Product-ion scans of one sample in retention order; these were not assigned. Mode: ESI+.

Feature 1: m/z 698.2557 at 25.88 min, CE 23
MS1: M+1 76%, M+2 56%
Dominant at m/z 221.0847,295.1027,239.0946,498.9520.

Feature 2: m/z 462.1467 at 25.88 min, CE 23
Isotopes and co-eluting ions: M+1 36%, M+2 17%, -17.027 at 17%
Dominant at m/z 383.3672,215.2211,67.0316,155.9160,319.1826,207.9931.

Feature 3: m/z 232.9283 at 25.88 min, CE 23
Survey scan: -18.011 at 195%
Dominant at m/z 63.9404,52.0221,176.0964,125.9950,54.9012.

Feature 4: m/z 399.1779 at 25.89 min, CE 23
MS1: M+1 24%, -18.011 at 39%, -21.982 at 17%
Dominant at m/z 399.1779.
Minor at m/z 218.9203,94.1080,153.9685,360.1437,200.1374,88.0750.

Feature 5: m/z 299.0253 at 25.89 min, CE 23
Dominant at m/z 225.1277,111.0505,107.9014,172.8518.

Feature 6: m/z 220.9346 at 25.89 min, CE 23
Dominant at m/z 90.9767.
Intermediate at m/z 198.0453,179.1040,155.0561,190.7955,64.9649.

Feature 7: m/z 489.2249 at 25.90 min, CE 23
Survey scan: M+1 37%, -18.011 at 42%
Dominant at m/z 489.2246.
Minor at m/z 393.0356,254.8577,314.3690,60.9927,418.9978,71.9743,179.0553,111.1263,323.8753.

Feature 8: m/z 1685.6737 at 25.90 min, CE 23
Dominant at m/z 160.8340,471.7001,288.6553,531.3625,271.4626,220.2608.

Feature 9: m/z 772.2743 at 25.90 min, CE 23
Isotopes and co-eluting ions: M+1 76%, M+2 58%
Dominant at m/z 106.9656,164.8160,165.9005,162.8330.

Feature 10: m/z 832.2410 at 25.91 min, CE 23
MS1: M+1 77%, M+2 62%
Dominant at m/z 355.0703.
Intermediate at m/z 299.0618,239.0955,429.0887,415.0384,281.0517,221.0850.
Minor at m/z 523.2904,451.0092,574.7758,507.6890,119.0037,123.9457,740.9431,537.7980,240.8080,429.0498.

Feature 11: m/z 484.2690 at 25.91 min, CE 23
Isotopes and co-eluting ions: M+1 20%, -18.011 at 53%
Dominant at m/z 484.2752,472.3498,341.7225,304.1152,451.8727,289.0450.

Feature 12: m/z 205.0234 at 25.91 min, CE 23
Dominant at m/z 205.0231.
Intermediate at m/z 88.9780.

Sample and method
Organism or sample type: Homo sapiens
MS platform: Thermo Orbitrap Exploris 240
Time: 24 hours post infection
Strain: HFF-hTERT fibroblasts
Material: cultured fibroblast cells
Treatment: mock infection
Sample: infection status: Uninfected
Project: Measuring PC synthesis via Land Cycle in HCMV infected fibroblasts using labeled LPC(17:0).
